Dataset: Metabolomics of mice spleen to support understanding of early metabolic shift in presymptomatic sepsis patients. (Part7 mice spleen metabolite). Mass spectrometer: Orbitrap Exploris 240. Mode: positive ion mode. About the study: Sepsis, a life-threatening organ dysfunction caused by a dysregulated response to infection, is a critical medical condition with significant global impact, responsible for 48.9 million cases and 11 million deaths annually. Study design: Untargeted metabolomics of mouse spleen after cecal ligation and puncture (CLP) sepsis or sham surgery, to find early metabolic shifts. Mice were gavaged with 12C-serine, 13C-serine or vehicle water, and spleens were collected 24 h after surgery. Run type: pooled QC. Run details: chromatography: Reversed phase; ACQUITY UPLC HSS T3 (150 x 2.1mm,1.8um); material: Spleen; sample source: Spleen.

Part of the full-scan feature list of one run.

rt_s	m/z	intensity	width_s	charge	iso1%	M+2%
376	68.311	5.3e5	3	-	-	-
376	417.528	4.9e5	3	-	-	-
376	525.304	4.7e5	3	-	-	-
376	707.399	4.6e5	3	3	145	-
376	371.229	4.0e5	4	-	-	-
376	416.756	3.9e5	3	-	-	-
376	354.200	3.4e5	3	-	-	-
376	365.180	3.4e5	3	-	-	-
376	604.831	2.8e6	3	2	73	-
376	492.779	2.5e6	3	2	57	-
376	484.760	1.6e6	3	2	44	-
376	538.962	1.3e6	3	3	85	-
376	408.686	1.2e6	3	2	46	-
376	761.439	1.1e6	3	3	136	-
376	470.782	1.1e6	3	2	49	-
376	460.313	7.9e5	3	-	-	-
376	523.293	7.7e5	3	2	52	-
376	297.144	7.0e5	3	-	-	-
376	754.097	6.3e5	3	-	-	-
376	494.797	6.3e5	3	-	-	-
376	704.742	5.1e5	5	3	174	-
376	807.940	4.9e5	4	2	97	-
376	593.339	4.5e5	6	-	-	-
376	541.804	4.3e5	5	2	69	-
377	762.092	2.3e6	3	3	119	-
377	484.259	1.5e6	3	1	47	-
377	246.170	1.5e6	3	-	-	-
377	498.293	9.0e5	3	2	43	-
377	572.071	8.6e5	3	-	-	-
377	804.442	8.2e5	3	2	88	-
377	729.081	8.0e5	3	3	136	-
377	527.283	7.3e5	3	-	-	-
377	566.076	7.2e5	3	-	-	-
377	568.818	7.1e5	3	-	-	-
377	632.080	6.2e5	3	2	75	-
377	438.714	6.2e5	3	-	-	-
377	571.820	6.1e5	3	-	-	-
377	423.260	5.9e5	4	-	-	-
377	447.229	5.2e5	3	2	58	-
377	754.766	5.1e5	3	-	-	-
377	842.437	4.9e5	3	3	128	-
377	209.138	4.6e5	3	-	-	-
377	401.239	4.2e5	3	-	-	-
377	780.375	3.1e5	3	-	-	-
378	643.301	2.3e6	3	2	65	-
378	555.314	1.5e6	3	2	39	-
378	507.912	9.5e5	3	3	103	-
378	548.634	8.4e5	3	3	61	-
378	451.267	8.0e5	3	-	-	-
378	659.268	6.9e5	3	2	74	-
378	397.244	6.7e5	5	-	-	-
378	315.132	6.5e5	3	-	-	-
378	744.356	6.1e5	3	-	-	-
378	515.355	5.4e5	5	-	-	-
378	568.315	5.3e5	4	-	-	-
378	573.817	5.0e5	3	2	68	-
378	496.907	4.5e5	2	-	-	-
378	772.859	3.4e5	3	-	-	-
378	122.096	3.1e5	3	-	-	-
378	275.160	2.5e6	3	1	16	-
378	761.364	2.1e6	3	2	75	-
378	527.355	1.2e6	3	-	-	-
378	777.333	1.1e6	3	2	86	-
378	403.714	8.4e5	3	2	49	-
378	561.319	7.8e5	3	-	-	-
378	518.558	6.8e5	3	3	80	-
378	463.775	5.7e5	3	-	-	-
378	227.175	4.2e5	5	-	-	-
378	638.359	4.2e5	4	-	-	-
378	742.764	3.8e5	3	-	-	-
378	791.771	3.7e5	3	-	-	-
378	520.964	3.6e5	3	-	-	-
379	532.371	1.9e6	3	-	-	-
379	658.690	1.4e6	3	3	124	-
379	324.190	1.3e6	7	1	17	-
379	441.788	1.2e6	3	2	58	-
379	430.302	7.2e5	3	-	-	-
379	743.456	6.0e5	3	3	140	-
379	358.207	5.9e5	3	-	-	-
379	346.714	5.8e5	3	-	-	-
379	566.329	4.6e5	4	-	-	-
379	786.431	3.9e5	3	-	-	-
379	467.562	2.8e6	3	3	75	-
379	700.839	2.8e6	3	2	79	-
379	213.160	1.9e6	3	-	-	-
379	330.142	1.9e6	3	-	-	-
379	447.318	1.7e6	3	-	-	-
379	496.276	1.3e6	3	3	78	-
379	132.102	1.3e6	3	-	-	-
379	492.298	1.3e6	3	2	48	-
379	552.337	1.3e6	3	1	35	-
379	232.167	1.0e6	3	-	-	-
379	269.126	1.0e6	3	-	-	-
379	331.095	9.2e5	3	-	-	-
379	185.165	8.9e5	3	-	-	-
379	187.108	8.9e5	5	-	-	-
379	538.324	8.1e5	3	-	-	-
379	467.225	5.6e5	3	-	-	-
379	346.211	4.8e5	3	-	-	-
379	456.318	4.4e5	3	-	-	-
379	512.283	4.0e5	3	-	-	-
379	211.144	3.7e5	5	-	-	-
379	535.824	3.5e5	4	-	-	-
379	709.399	3.3e5	2	-	-	-
379	563.261	3.1e5	5	-	-	-
379	617.861	3.0e5	5	-	-	-
379	548.270	3.0e5	3	-	-	-
379	70.065	2.7e5	6	-	-	-
380	295.165	2.6e6	3	-	-	-
380	452.730	1.8e6	3	2	51	-
380	729.350	1.5e6	3	2	84	-
380	665.320	1.5e6	3	2	63	-
380	527.892	1.5e6	3	-	-	-
380	381.729	1.4e6	3	2	48	-
380	443.883	1.4e6	3	3	92	-
380	665.109	1.2e6	3	2	47	-
380	664.858	1.0e6	3	2	87	-
380	527.692	9.8e5	3	-	-	-
380	528.093	9.4e5	3	-	-	-
380	886.476	9.4e5	3	-	-	-
380	316.223	7.7e5	2	-	-	-
380	909.228	7.7e5	3	-	-	-
380	673.344	7.7e5	3	-	-	-
380	766.111	7.4e5	3	3	106	-
380	73.291	7.3e5	2	-	-	-
380	908.978	6.9e5	2	-	-	-
380	672.842	5.6e5	3	-	-	-
380	338.148	5.5e5	5	-	-	-
380	528.293	5.4e5	2	-	-	-
380	475.278	5.4e5	3	-	-	-
380	575.086	5.3e5	3	-	-	-
380	599.376	5.3e5	5	-	-	-
380	727.384	5.2e5	3	-	-	-
380	432.282	5.1e5	2	-	-	-
380	477.790	4.6e5	3	-	-	-
380	897.122	4.5e5	3	-	-	-
380	574.835	3.9e5	3	-	-	-
380	730.387	3.7e5	3	-	-	-
380	402.200	3.7e5	3	-	-	-
380	687.369	3.3e5	5	-	-	-
380	303.661	2.7e5	3	-	-	-
381	557.946	2.7e6	3	3	86	-
381	574.641	1.9e6	3	3	105	-
381	269.095	1.5e6	3	-	-	-
381	259.105	1.5e6	3	-	-	-
381	486.569	1.3e6	3	3	80	-
381	781.770	1.3e6	3	3	116	-
381	353.722	1.2e6	3	2	31	-
381	836.415	9.5e5	3	2	101	-
381	673.093	7.0e5	3	-	-	-
381	586.830	6.5e5	2	-	-	-
381	330.202	4.9e5	4	-	-	-
381	417.217	4.4e5	4	-	-	-
381	861.959	4.2e5	3	-	-	-
381	587.081	3.6e5	3	-	-	-
381	183.102	3.1e5	6	-	-	-
381	681.121	2.5e6	3	2	109	-
381	397.261	2.4e6	3	2	41	-
381	693.832	1.8e6	3	2	76	-
381	292.129	1.8e6	3	-	-	-
381	130.159	1.8e6	3	-	-	-
381	546.267	1.7e6	3	2	67	-
381	481.751	1.2e6	3	2	50	-
381	462.890	1.0e6	3	3	72	-
381	199.144	1.0e6	3	-	-	-
381	844.125	7.8e5	3	-	-	-
381	907.826	6.7e5	3	3	186	-
381	385.245	3.7e5	3	-	-	-
381	786.775	3.0e5	2	-	-	-
381	564.796	2.9e5	3	-	-	-
382	517.269	2.6e6	3	2	61	-
382	662.867	2.2e6	3	2	109	-
382	621.805	2.0e6	3	2	70	-
382	327.201	1.6e6	3	-	-	-
382	699.131	9.6e5	3	2	47	-
382	627.833	8.8e5	3	2	79	-
382	699.381	8.2e5	3	-	-	-
382	393.213	7.4e5	4	-	-	-
382	839.119	5.7e5	3	3	129	-
382	633.347	5.6e5	3	2	40	-
382	698.881	5.2e5	3	-	-	-
382	629.844	4.5e5	3	-	-	-
382	530.896	4.3e5	3	-	-	-
382	883.488	4.3e5	3	3	149	-
382	503.325	4.0e5	3	-	-	-
382	530.696	4.0e5	3	-	-	-
382	623.328	3.8e5	3	-	-	-
382	528.262	2.8e5	4	-	-	-
383	319.140	2.2e6	3	-	-	-
383	483.293	1.4e6	3	-	-	-
383	261.127	1.3e6	5	-	-	-
383	287.137	1.2e6	3	-	-	-
383	262.119	7.6e5	3	-	-	-
383	657.429	7.3e5	3	-	-	-
383	373.244	2.8e5	5	-	-	-
383	582.775	2.5e6	3	2	56	-
383	757.381	2.1e6	3	2	105	-
383	333.156	1.8e6	3	-	-	-
383	188.152	1.7e6	3	-	-	-
383	433.879	1.6e6	3	3	74	-
